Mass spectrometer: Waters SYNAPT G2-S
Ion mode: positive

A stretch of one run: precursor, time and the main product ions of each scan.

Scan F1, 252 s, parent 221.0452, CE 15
[121.0247, 1000]
[109.0291, 978]
[139.0025, 958]
[181.1029, 891]
[205.0649, 826]
[111.0097, 783]
[107.0870, 652]
[115.0525, 609]
[146.0682, 565]
[172.0845, 522]
[118.9266, 500]
[120.9554, 478]
[130.8996, 478]
[156.9954, 478]
[219.0842, 457]
[141.9572, 435]
[139.0082, 375]
[162.0237, 348]

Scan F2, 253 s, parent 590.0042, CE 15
[486.2992, 1000]
[159.1127, 682]
[198.8613, 508]
[487.2242, 470]
[548.2047, 462]
[283.1553, 424]
[382.1669, 424]
[208.2268, 409]
[140.9835, 394]
[228.2016, 394]
[372.1989, 379]
[236.0641, 364]
[579.9027, 356]
[114.0569, 326]
[209.0540, 326]
[318.9685, 318]
[293.1656, 311]
[391.9224, 303]

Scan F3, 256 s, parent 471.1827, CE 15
[295.1895, 1000]
[297.1676, 742]
[296.1969, 714]
[165.0899, 694]
[260.1017, 582]
[227.0182, 571]
[213.8481, 490]
[248.8938, 490]
[227.1827, 479]
[112.9854, 459]
[235.9454, 459]
[180.1038, 449]
[161.0602, 439]
[120.0869, 428]
[166.0857, 428]
[415.1241, 418]
[152.9597, 408]
[249.1613, 408]

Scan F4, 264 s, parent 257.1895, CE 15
[199.9695, 1000]
[155.0876, 889]
[200.0164, 778]
[169.0804, 704]
[141.0737, 666]
[119.0842, 629]
[187.0754, 556]
[105.0682, 519]
[130.0683, 481]
[142.0757, 481]
[158.1030, 480]
[130.9238, 463]
[154.9014, 463]
[168.0799, 463]
[141.0668, 446]
[175.0062, 444]
[215.9834, 444]
[172.9919, 426]

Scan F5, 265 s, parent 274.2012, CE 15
[274.2004, 1000]
[149.9068, 539]
[130.0759, 487]
[258.9934, 461]
[133.9134, 426]
[130.0639, 392]
[151.9241, 383]
[193.0551, 348]
[130.0704, 347]
[120.0808, 347]
[148.9232, 322]
[205.7868, 322]
[105.0697, 313]
[144.1012, 313]
[147.9807, 313]
[209.9651, 313]
[215.1306, 296]
[259.1010, 296]

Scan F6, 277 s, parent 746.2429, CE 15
[367.1468, 1000]
[392.0264, 841]
[677.9773, 810]
[391.9839, 746]
[224.0213, 635]
[358.9553, 635]
[661.1430, 635]
[677.1299, 556]
[336.9948, 540]
[273.1066, 524]
[375.2076, 508]
[336.0335, 492]
[580.9561, 476]
[623.6609, 444]
[347.1041, 413]
[423.0456, 413]
[450.1407, 397]
[548.1962, 397]

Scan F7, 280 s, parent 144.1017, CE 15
[117.0691, 1000]
[144.0998, 1000]
[127.0525, 783]

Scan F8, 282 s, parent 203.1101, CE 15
[115.0536, 1000]
[124.9428, 775]
[108.0886, 699]
[134.9766, 650]
[167.8739, 600]
[116.9840, 575]
[125.0992, 550]
[160.8990, 550]
[196.7691, 550]
[118.8601, 547]
[171.8636, 525]
[133.8841, 500]
[102.1338, 475]
[201.0459, 450]
[145.0663, 400]
[195.1186, 400]
[105.9618, 375]
[122.9510, 375]

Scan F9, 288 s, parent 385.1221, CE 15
[191.1412, 1000]
[107.0849, 967]
[203.0651, 836]
[261.1141, 590]
[342.3845, 590]
[178.0746, 574]
[270.8596, 574]
[183.1184, 524]
[180.0547, 508]
[232.9816, 492]
[301.7981, 492]
[229.9989, 475]
[279.0926, 475]
[313.1053, 475]
[361.0656, 426]
[377.7659, 426]
[148.9909, 410]
[191.0703, 410]

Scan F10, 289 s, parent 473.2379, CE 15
[169.0606, 1000]
[123.0561, 869]
[180.1011, 790]
[305.1838, 781]
[353.0963, 671]
[123.0523, 431]
[181.1033, 397]
[121.0912, 380]
[155.0854, 349]
[166.0870, 322]
[113.0229, 315]
[297.0476, 294]
[407.1030, 281]
[306.1848, 274]
[278.1800, 247]
[171.0153, 240]
[349.1881, 240]
[434.7500, 240]

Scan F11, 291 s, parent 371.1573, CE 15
[194.1266, 1000]
[275.1447, 328]
[274.1060, 320]
[193.1237, 320]
[275.1330, 305]
[233.0264, 298]
[137.1145, 261]
[223.0947, 231]
[193.1184, 209]
[189.0665, 201]
[209.0193, 201]
[352.1509, 201]
[126.9811, 194]
[345.0357, 179]
[135.1037, 179]
[195.1243, 171]
[149.1298, 164]
[290.0717, 164]

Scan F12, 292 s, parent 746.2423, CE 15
[231.1703, 1000]
[567.1865, 380]
[382.0657, 352]
[682.9164, 296]
[265.0503, 287]
[361.0592, 278]
[410.1201, 278]
[672.2747, 278]
[347.0709, 259]
[168.0295, 241]
[188.0289, 241]
[353.0991, 241]
[709.5371, 241]
[491.2865, 231]
[571.2251, 231]
[292.0749, 222]
[158.1386, 211]
[114.0864, 204]
